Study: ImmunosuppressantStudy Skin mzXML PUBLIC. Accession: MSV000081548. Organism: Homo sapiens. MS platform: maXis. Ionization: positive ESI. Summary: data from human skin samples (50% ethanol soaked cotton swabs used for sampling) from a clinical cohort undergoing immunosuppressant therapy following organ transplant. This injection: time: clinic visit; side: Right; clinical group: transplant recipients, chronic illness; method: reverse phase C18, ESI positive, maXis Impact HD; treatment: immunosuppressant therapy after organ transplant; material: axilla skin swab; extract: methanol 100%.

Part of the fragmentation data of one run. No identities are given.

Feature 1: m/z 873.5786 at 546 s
Intense [> 50 %]: 873.5836. Moderate [15–50 %]: 87.0465,203.1264,261.1678,320.2064,483.2322,589.3591,649.4004,707.4568,870.5968.

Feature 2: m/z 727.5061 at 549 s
Intense [> 50 %]: 727.5030. Moderate [15–50 %]: 115.0733,173.1535,203.1326,543.3931. Faint [≤ 15 %]: 147.0448,148.0099,255.0943,345.2275,387.2626.

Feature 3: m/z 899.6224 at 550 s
Intense [> 50 %]: 87.0454,203.1283,261.1674. Moderate [15–50 %]: 117.0923,175.1321,191.0122,204.1312,475.2861,649.4061,899.6093.

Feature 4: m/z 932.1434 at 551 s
Intense [> 50 %]: 932.1448. Moderate [15–50 %]: 117.0903,233.1704,930.6283. Faint [≤ 15 %]: 291.2137,447.2983,487.3272,505.3299,901.5887,928.6317.

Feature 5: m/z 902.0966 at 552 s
Intense [> 50 %]: 902.0945. Faint [≤ 15 %]: 87.0451,145.0827,203.1268,313.1961,319.2129,341.1923,417.2421,707.4531,899.6225.

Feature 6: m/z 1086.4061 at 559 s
Intense [> 50 %]: 1086.4054. Moderate [15–50 %]: 147.0464,163.0761,167.0542,177.1122,189.0952,207.1069,239.0982,251.1329. Faint [≤ 15 %]: 119.0519.

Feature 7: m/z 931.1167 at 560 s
Intense [> 50 %]: 931.1168. Moderate [15–50 %]: 87.0443,203.1305. Faint [≤ 15 %]: 115.0753,190.0185,233.1759,417.2439,475.2968,928.6293,929.1343.

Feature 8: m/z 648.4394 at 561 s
Intense [> 50 %]: 648.4406. Moderate [15–50 %]: 117.0912,295.8951. Faint [≤ 15 %]: 175.1351,194.9627,251.1872,313.1955,389.2522,429.2756,508.8617.

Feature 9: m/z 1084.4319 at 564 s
Intense [> 50 %]: 119.0533,133.0872,147.0465,163.0774,177.1112,207.1047,251.1274. Moderate [15–50 %]: 189.0956,239.0926,299.0621.

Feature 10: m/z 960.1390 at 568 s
Intense [> 50 %]: 960.1392. Moderate [15–50 %]: 87.0456,203.1240,957.6541. Faint [≤ 15 %]: 175.1364,200.1155,261.1696,417.2424,592.3727,957.1708.

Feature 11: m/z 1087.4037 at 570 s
Intense [> 50 %]: 1085.9034,1087.4045. Moderate [15–50 %]: 119.0518,133.0862,147.0485,167.0553,207.1013,251.1337,299.0626,1085.4061.

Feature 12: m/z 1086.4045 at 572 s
Intense [> 50 %]: 1086.4092. Moderate [15–50 %]: 89.0589,119.0537,133.0851,147.0470,163.0785,177.1114,189.0960,207.1032,239.0950.

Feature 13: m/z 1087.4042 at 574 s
Intense [> 50 %]: 1085.9019,1087.4031. Moderate [15–50 %]: 119.0519,133.0878,163.0754,207.1042,1085.4038. Faint [≤ 15 %]: 159.1060,251.1288,355.0643.

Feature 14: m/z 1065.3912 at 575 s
Intense [> 50 %]: 1063.3883,1063.8882,1065.3842. Moderate [15–50 %]: 89.0591,119.0518,133.0844,163.0755,177.1115,207.1036,251.1295.

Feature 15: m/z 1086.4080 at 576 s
Intense [> 50 %]: 1086.4038. Moderate [15–50 %]: 89.0613,119.0529,133.0875,147.0464,163.0798,177.1072,207.1053,239.0986. Faint [≤ 15 %]: 277.1417.

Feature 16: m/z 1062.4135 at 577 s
Intense [> 50 %]: 89.0596,119.0528,147.0462,163.0785,207.1041. Moderate [15–50 %]: 133.0860,145.0689,148.0469,239.0942,251.1307.

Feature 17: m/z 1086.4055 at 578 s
Intense [> 50 %]: 133.0881,1086.4053. Moderate [15–50 %]: 89.0609,119.0518,147.0483,163.0781,177.1142,189.0929,207.1047,1083.7333.

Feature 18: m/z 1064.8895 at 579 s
Intense [> 50 %]: 1064.8893. Moderate [15–50 %]: 119.0522,133.0846,147.0475,165.0562,207.1039,251.1308. Faint [≤ 15 %]: 177.1125,283.2629,355.0746.

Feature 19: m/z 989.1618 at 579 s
Intense [> 50 %]: 989.1566. Moderate [15–50 %]: 87.0437. Faint [≤ 15 %]: 117.0896,175.1345,186.1309,200.1296,233.1754,475.2811,986.1886,986.6844.

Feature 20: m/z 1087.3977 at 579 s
Intense [> 50 %]: 1087.4044. Moderate [15–50 %]: 89.0612,119.0545,147.0442,163.0783,207.1044,208.1076,239.0898,1085.4076. Faint [≤ 15 %]: 168.0539.

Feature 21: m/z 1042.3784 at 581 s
Intense [> 50 %]: 1042.3757. Moderate [15–50 %]: 119.0537,133.0866,147.0488,163.0784,207.1068,239.1009,251.1312. Faint [≤ 15 %]: 191.0719,223.0640.

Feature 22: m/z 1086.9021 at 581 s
Intense [> 50 %]: 147.0485,163.0783,207.1044,1086.9001. Moderate [15–50 %]: 119.0539,133.0853,145.0714,189.0905,239.0973,251.1263.

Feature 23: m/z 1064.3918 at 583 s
Intense [> 50 %]: 1064.3949. Moderate [15–50 %]: 133.0847,147.0460,163.0789,167.0575,207.1058,251.1312,252.1333. Faint [≤ 15 %]: 89.0590,119.0486.

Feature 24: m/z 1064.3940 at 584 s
Intense [> 50 %]: 1064.3948. Moderate [15–50 %]: 119.0514,133.0865,147.0475,163.0778,207.1041. Faint [≤ 15 %]: 167.0531,177.1143,191.0758,251.1289.

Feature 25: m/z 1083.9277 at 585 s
Intense [> 50 %]: 119.0520,133.0854,147.0484,163.0770,207.1041. Moderate [15–50 %]: 120.0535,177.1139,189.0948,239.0958,355.0685.

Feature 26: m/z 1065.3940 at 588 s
Intense [> 50 %]: 1063.3881,1063.8895,1065.3872. Moderate [15–50 %]: 133.0901,163.0776,207.1042. Faint [≤ 15 %]: 89.0585,167.0538,177.1154,251.1328.

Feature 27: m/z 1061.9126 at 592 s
Intense [> 50 %]: 119.0511,133.0861,163.0796,207.1020,251.1305. Moderate [15–50 %]: 147.0459,177.1110,208.1038,295.1560,337.2139.

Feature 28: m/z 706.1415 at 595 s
Intense [> 50 %]: 706.1382. Faint [≤ 15 %]: 87.0436,117.0945,195.9734,313.2087,357.1906,368.9509,417.2484,487.3205,690.4544.

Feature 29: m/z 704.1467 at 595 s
Intense [> 50 %]: 87.0419. Moderate [15–50 %]: 175.1319,233.1741,341.1900,359.2053,389.2455,417.2391,436.9427,573.3393,686.1171.
